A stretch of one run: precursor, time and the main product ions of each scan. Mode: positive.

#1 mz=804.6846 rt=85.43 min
mz	relative abundance
184.0312	999
184.9751	57
591.4984	89
663.6759	53
744.1930	58
745.8346	82
768.6967	53
786.7982	83
787.6973	33

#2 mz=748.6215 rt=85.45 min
mz	relative abundance
184.0060	999
185.0393	114
186.0714	41
364.3199	77
549.4256	66
630.6052	33
660.4718	67
663.2610	53
667.2609	33
685.2067	38
688.2422	110
689.9064	77
697.9271	45
702.9047	44
704.7097	36
705.4529	80
707.4468	31
727.0283	40
729.9552	134
730.6969	184
731.5941	104
739.1956	38

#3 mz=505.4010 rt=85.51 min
mz	relative abundance
177.1400	33
179.0648	52
221.1171	69
249.1481	44
253.2241	34
254.1357	34
333.3191	41
347.8043	47
349.2287	39
403.2423	73
411.2581	50
417.3453	79
442.2891	34
443.4197	48
445.3604	377
447.4865	139
448.4262	34
449.4871	40
461.3423	69
462.0205	44
463.1279	50
470.3910	101
473.3878	41
475.3842	39
487.4498	999
488.4246	434
489.1349	55
496.8674	243

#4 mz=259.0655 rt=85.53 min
mz	relative abundance
90.1082	196
114.9277	74
121.1071	104
122.1578	131
124.0900	77
153.1516	85
157.0009	281
171.1356	148
175.1725	193
177.1748	77
185.1906	106
193.1692	82
195.0817	123
199.0381	743
199.9591	172
201.0838	109
203.1489	157
215.1223	331
216.0367	233
217.1236	645
224.1053	118
230.0272	115
231.1640	204
240.3002	151
241.1748	999
242.1498	430
243.1605	135
248.1753	89

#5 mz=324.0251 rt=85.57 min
mz	relative abundance
264.0443	999
264.9519	354
268.2365	48
279.2964	64
281.2070	32
288.3271	30
305.3174	83
306.2001	125
307.3083	62
315.2907	31

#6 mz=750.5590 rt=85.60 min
mz	relative abundance
184.0731	999
185.0768	192
186.0778	65
207.9673	36
387.2897	66
398.9975	84
399.9969	77
400.9971	232

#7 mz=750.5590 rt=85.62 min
mz	relative abundance
184.0435	325
185.1014	82
364.2626	73
387.3091	37
388.2823	35
390.4083	90
562.3989	39
589.2156	58
618.6304	37
626.8368	37
649.0298	37
660.7913	49
665.1689	44
666.1626	32
668.4066	46
687.6022	54
690.1385	75
690.9161	93
691.9541	204
693.6700	39
702.5938	38
705.7521	80
706.7964	72
707.7858	123
731.7521	145
732.7209	242
733.7369	94
750.5548	999

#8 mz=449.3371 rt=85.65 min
mz	relative abundance
141.1307	129
183.0200	54
221.2471	69
289.2055	75
291.2215	161
309.1681	128
317.3083	67
321.1596	65
337.2831	75
353.1488	53
363.3875	60
377.2951	87
385.9698	69
387.3470	95
388.1837	53
389.1399	467
390.9348	633
392.2565	92
405.2186	161
406.1148	141
407.2639	109
408.3851	78
413.0679	50
413.8435	65
431.3130	999
432.2894	294
433.3057	148
440.5082	67

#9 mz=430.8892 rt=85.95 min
mz	relative abundance
208.9174	80
210.9514	42
318.8819	518
320.8711	999
413.2226	43

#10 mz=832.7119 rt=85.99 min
mz	relative abundance
183.9978	999
185.0037	126
186.1499	45
355.1758	37
745.6083	39
772.5880	42
773.5938	61
775.4838	48
814.3805	94
815.1902	48
815.8969	61

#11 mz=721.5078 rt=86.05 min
mz	relative abundance
184.0019	999
185.1335	154
253.2232	61
255.2353	70
287.1003	59
448.4515	61
464.4592	76
502.3864	60
521.4323	99
526.6599	90
537.6177	61
539.5529	98
595.2562	171
601.2935	61
617.0875	75
639.3784	83
640.2944	61
641.4229	80
661.3602	358
663.0361	244
665.5670	68
676.7260	87
689.6357	79
702.7821	253
703.4607	467
704.4121	133
712.1490	84
713.2256	65

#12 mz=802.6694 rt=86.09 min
mz	relative abundance
184.0099	999
546.4891	37
742.7389	31
759.4949	46
784.7014	117

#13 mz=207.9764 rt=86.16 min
mz	relative abundance
98.9620	191
111.1106	253
123.1108	90
137.1146	344
138.9298	92
148.0542	272
152.9380	289
163.1077	193
164.1033	204
190.1275	999
191.1818	778

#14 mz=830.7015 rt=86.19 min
mz	relative abundance
183.9697	999
812.5594	51
813.5542	39

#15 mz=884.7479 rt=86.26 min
mz	relative abundance
183.9679	999
508.5890	32
627.3557	47
646.4730	36
715.2587	31
799.5695	76
807.3669	36
824.8680	95
825.8134	76
826.9557	72
839.0021	31
842.4810	35
848.8059	61
867.0105	128
867.8022	59

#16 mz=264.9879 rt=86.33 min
mz	relative abundance
221.9926	70
222.9766	999
223.9781	522
224.9789	186
264.9870	495

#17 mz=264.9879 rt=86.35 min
mz	relative abundance
94.9778	33
109.0974	74
110.0524	48
123.1178	125
125.1583	52
137.1298	192
139.0540	62
149.0779	110
152.1900	47
155.0836	57
163.1424	103
169.0766	44
173.1816	70
177.1619	110
181.0880	129
190.9287	50
207.0610	188
208.1578	35
209.1184	66
219.1813	87
221.2079	152
223.1786	104
233.0022	32
236.1452	72
237.2637	53
246.2166	331
247.2662	999
248.1390	129

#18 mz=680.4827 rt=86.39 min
mz	relative abundance
194.9400	81
311.3504	146
327.3949	86
330.1214	68
342.0277	68
405.7049	105
458.3078	76
471.8927	73
481.8036	96
492.5753	89
510.2676	91
577.4772	75
578.1928	109
579.7545	80
595.8177	138
603.5082	202
620.2451	356
622.1276	396
624.4055	284
634.3707	142
635.8596	72
636.8491	160
645.1049	79
648.4277	100
653.2972	83
662.2684	999
663.4249	584
670.9832	160

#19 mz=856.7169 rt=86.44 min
mz	relative abundance
183.9499	999
796.6553	31
797.7666	54

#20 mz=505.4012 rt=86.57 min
mz	relative abundance
178.7872	23
293.2883	30
330.7754	31
341.2088	27
361.4484	25
393.2084	41
399.0336	27
401.1604	29
417.3528	92
429.2145	35
431.3506	47
444.4665	44
445.2646	313
446.1742	46
447.3356	191
459.9779	50
460.9146	64
461.7375	34
463.2495	54
469.4506	89
470.3491	27
477.3290	28
484.2780	69
487.4019	619
488.3247	249
489.0707	30
497.0100	155
505.3944	999

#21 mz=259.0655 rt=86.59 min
mz	relative abundance
90.1122	74
107.0534	59
135.0465	65
137.1677	43
156.9524	130
164.1564	65
170.0277	43
173.2106	47
174.0237	73
175.1078	135
175.8919	75
189.0564	156
198.0967	105
199.0883	512
200.0555	157
201.0447	227
213.2195	485
215.1258	96
215.9478	90
217.0826	525
221.2281	55
223.1949	151
225.0213	83
230.2728	124
231.2071	175
241.2281	999
242.2480	170
249.9092	167

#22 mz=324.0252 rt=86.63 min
mz	relative abundance
179.9977	31
239.0458	37
263.2006	68
263.9724	999
265.0275	439
268.1765	46
280.0810	37
306.2736	156
307.2501	90

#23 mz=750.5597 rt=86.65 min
mz	relative abundance
184.0731	999
185.0767	191
186.0771	73
361.2751	40
387.2885	83
398.9936	71
399.9963	87
400.9965	198

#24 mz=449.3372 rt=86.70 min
mz	relative abundance
141.0855	86
142.1370	87
179.0304	127
289.1699	136
290.2212	217
291.1952	92
309.2011	55
319.1007	66
359.0547	55
363.9065	128
367.1998	62
387.3998	56
389.1045	548
390.0901	140
391.0898	495
392.1752	134
404.4429	82
406.0908	44
407.1783	86
408.1257	70
413.2466	163
420.0405	69
421.2422	65
422.3844	45
431.4072	999
432.2937	287
433.2329	113
440.9162	78

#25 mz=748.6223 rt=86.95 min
mz	relative abundance
184.0913	999
185.0884	83
364.2391	80
385.3137	34
548.5104	35
563.7426	30
661.0790	31
663.7542	61
675.6808	45
688.4443	87
690.0167	45
690.8156	32
705.5618	54
712.3875	66
729.7931	61
730.4983	217
731.4856	129
739.9031	70

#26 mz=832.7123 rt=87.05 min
mz	relative abundance
184.0032	999
185.1217	153
355.1780	46
568.5955	39
576.6176	61
745.7338	58
772.5464	44
773.5436	102
796.8203	32
810.9871	32
814.4565	92
815.2397	122

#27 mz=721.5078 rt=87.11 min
mz	relative abundance
184.0031	999
185.0790	202
283.2248	78
373.1263	83
397.2589	101
437.1342	79
464.3873	127
465.4124	99
501.3447	70
511.4106	105
533.5257	67
568.4844	70
575.5173	73
580.5439	103
593.6937	142
595.3202	159
636.3658	163
657.6007	117
658.8702	67
661.4392	254
663.1954	152
665.4226	67
677.2360	105
684.6190	110
686.6898	84
703.1411	754
704.0718	293
712.3978	180

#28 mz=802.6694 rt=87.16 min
mz	relative abundance
183.9874	999
740.7526	60
742.5874	31
759.6451	52
784.6366	113
785.5800	60

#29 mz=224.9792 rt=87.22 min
mz	relative abundance
84.0548	69
139.9373	165
158.9837	121
164.9574	365
166.1872	247
179.1119	611
182.0585	162
206.2021	496
207.1691	999
208.2514	267

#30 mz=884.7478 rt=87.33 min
mz	relative abundance
183.9962	999
601.6780	37
701.8248	43
799.7018	83
824.8186	122
825.7405	50
826.7177	37
847.9890	40
857.0675	52
866.3207	73
866.9590	129
867.6726	80

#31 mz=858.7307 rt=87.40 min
mz	relative abundance
183.9914	999
184.9898	34
840.6212	82
841.6290	54

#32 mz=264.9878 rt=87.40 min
mz	relative abundance
221.9926	71
222.9766	999
223.9781	538
224.9788	203
264.9870	519

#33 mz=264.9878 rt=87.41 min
mz	relative abundance
124.0862	36
125.0496	38
132.1428	31
148.1235	40
148.9692	83
151.1446	77
161.1085	50
163.1395	95
165.0482	60
166.1560	54
177.1806	48
180.0540	46
181.0248	107
195.1942	32
199.2068	30
203.1532	36
204.1411	166
205.0222	211
206.1453	70
207.2034	116
223.1154	161
229.2379	122
236.2805	34
237.1851	44
246.1231	105
247.2695	999
248.0886	156

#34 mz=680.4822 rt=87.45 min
mz	relative abundance
309.3008	110
437.2212	71
449.2347	59
470.3428	81
475.3811	64
480.3739	71
493.0754	134
507.4773	83
520.5833	101
552.4221	69
584.3716	63
592.7194	75
595.2424	184
596.0460	59
599.5243	61
603.1839	86
618.5923	98
619.9290	185
620.8067	298
622.1322	209
624.4799	277
633.2426	66
644.3407	99
645.6672	104
662.2140	782
663.4252	999
665.5339	62
668.0486	66

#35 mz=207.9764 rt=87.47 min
mz	relative abundance
110.0895	138
120.0938	451
121.0009	231
124.0323	267
133.0850	172
136.9428	280
139.1225	77
151.1184	245
164.9555	159
166.0893	317
166.9683	64
178.1301	329
190.0576	999
191.1273	859
193.1505	251

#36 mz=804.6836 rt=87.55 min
mz	relative abundance
183.9951	999
185.1345	39
186.0697	31
547.7598	34
591.4656	73
621.6882	42
642.5328	33
715.4656	40
719.9487	41
741.7578	44
744.5818	82
745.6337	93
761.5297	55
783.5499	31
786.3778	131
787.4764	173
788.2350	37

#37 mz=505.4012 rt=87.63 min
mz	relative abundance
215.1225	33
347.0111	38
349.2125	63
387.2961	36
391.3135	35
404.0873	37
405.0954	34
411.1272	63
412.1939	43
428.3809	32
429.2205	41
431.3354	59
443.2911	48
445.1297	315
446.1627	136
447.2230	322
449.5452	40
459.3888	76
460.5421	54
461.4078	43
463.3991	79
464.0356	35
469.4987	89
475.4106	46
487.4576	999
488.4254	404
489.2274	37
496.7603	305

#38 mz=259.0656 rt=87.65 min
mz	relative abundance
89.0965	30
90.1281	48
121.0757	52
137.1183	103
142.0266	34
149.1879	69
151.1389	55
151.8808	43
153.0461	39
157.0054	142
167.1161	67
175.2209	98
185.1826	77
189.1601	105
195.0807	53
197.8220	35
199.0494	515
200.0385	55
203.0335	62
213.1492	34
216.0981	136
217.0674	440
223.1923	36
230.2175	299
240.2573	128
241.2024	999
242.2300	291

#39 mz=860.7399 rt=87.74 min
mz	relative abundance
183.9628	999
185.0095	218
186.1769	62
453.3284	64
510.4589	72
567.4530	67
588.4685	67
604.4221	85
605.6207	80
623.1359	88
677.8088	56
702.4056	71
730.5640	58
773.6892	86
799.2216	60
800.6124	180
801.5902	63
802.2186	89
803.1494	123
803.8732	94
816.6138	107
824.9164	68
832.8441	65
842.1460	113
842.9015	246
843.6438	403
844.6906	105
851.4310	221

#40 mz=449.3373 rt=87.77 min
mz	relative abundance
142.0595	69
179.0731	63
267.0619	57
289.2737	56
290.2487	105
291.1901	75
308.2361	43
309.1812	45
335.1329	80
351.4150	49
353.1171	59
361.3550	61
364.0967	92
367.3190	45
371.3573	41
375.3403	84
378.3881	44
389.1042	591
390.3522	103
391.0437	335
403.4902	56
405.2140	88
406.0674	136
407.1960	91
430.3525	56
431.3356	999
432.3273	284
440.7591	81

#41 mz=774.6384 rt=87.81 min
mz	relative abundance
183.9859	999
714.6421	41
716.9437	33
731.6102	141
756.5273	113
757.4377	99

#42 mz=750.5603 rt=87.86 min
mz	relative abundance
95.0856	35
184.0731	999
185.0767	249
186.0766	54
314.9029	30
316.9023	60
361.2727	51
387.2890	78
398.9942	100
399.9963	104
400.9973	270

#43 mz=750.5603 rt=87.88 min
mz	relative abundance
184.0597	923
364.3734	354
390.3782	352
392.3318	99
430.5044	87
494.3470	85
507.9967	98
511.6512	98
537.5778	120
619.6812	85
626.5654	138
664.5011	104
665.3055	115
669.0308	90
687.2384	122
689.7566	160
690.4797	496
692.0144	999
693.1302	157
705.9794	230
706.9215	87
707.7233	465
708.9204	144
720.2405	141
721.3512	159
732.0073	284
732.7430	556
733.5970	407

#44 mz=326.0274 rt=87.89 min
mz	relative abundance
222.9939	31
223.9782	73
224.9789	324
266.0058	420
266.9894	999

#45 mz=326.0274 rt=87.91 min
mz	relative abundance
264.8907	74
265.9612	999
266.8898	392
307.2750	51
308.1726	78

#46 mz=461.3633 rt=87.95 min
mz	relative abundance
141.1771	172
162.0557	64
205.0312	72
255.1436	89
269.0580	62
289.1325	340
303.2504	501
307.2824	84
329.2644	61
335.2655	83
373.3210	173
376.2357	131
377.1259	74
387.3036	146
389.3199	74
401.0602	564
402.2290	157
403.2397	484
405.0403	141
416.3057	87
417.2345	113
419.3707	118
431.5157	61
443.3262	999
444.3178	358
450.0045	67
452.6611	379
459.2679	199

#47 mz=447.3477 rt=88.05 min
mz	relative abundance
85.0727	109
99.1312	68
141.0593	607
149.0465	39
289.1022	999
307.0886	203
387.0085	51
388.1606	36
389.1639	35
404.8882	37
429.2947	82
430.4423	49

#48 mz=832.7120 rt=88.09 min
mz	relative abundance
184.1070	999
185.0282	153
267.0208	33
355.1523	51
415.2134	31
548.1846	34
574.6681	33
575.6962	45
578.4031	32
591.6171	43
745.5581	83
772.6479	78
773.8011	52
789.7662	35
796.7529	54
814.6398	204
815.7039	121
823.0500	36

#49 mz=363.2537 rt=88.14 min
mz	relative abundance
149.0840	150
177.1780	35
179.0774	47
195.1473	144
205.0449	46
247.0941	999
251.1824	37
263.0562	42
265.0848	138
275.3023	66
278.0948	66
281.1125	44
283.1782	61
289.2299	52
303.0047	883
303.9323	123
305.0872	404
306.1341	42
307.1702	153
317.2697	156
319.2680	142
320.1130	37
321.3056	116
327.2509	88
328.3139	31
336.1009	35
345.3350	827
346.2450	178

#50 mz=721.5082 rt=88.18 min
mz	relative abundance
183.9987	999
185.0676	70
355.3514	56
397.2753	51
465.3063	132
498.0487	51
538.6394	57
594.4333	80
595.4379	142
597.6339	64
607.5117	58
623.4875	51
631.8582	68
637.1604	69
647.7260	73
659.6592	53
661.5112	588
663.0834	259
665.4340	97
675.6663	91
677.7197	49
678.6406	131
684.3503	75
685.4575	77
698.3746	99
702.1741	124
703.3595	622
704.1080	144

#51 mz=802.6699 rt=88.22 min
mz	relative abundance
184.0140	999
742.7549	52
759.6467	42
784.8002	150

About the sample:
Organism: Homo sapiens
Instrument: LTQ Orbitrap Velos
Run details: method: lipidomics LC-MS/MS, positive mode, C18 column, LTQ Orbitrap Velos; time: 12 h; extract: MPLEx chloroform/methanol, organic phase (lipids); strain: Calu-3; treatment: mock infection; material: cultured lung cells, lipid extract
Data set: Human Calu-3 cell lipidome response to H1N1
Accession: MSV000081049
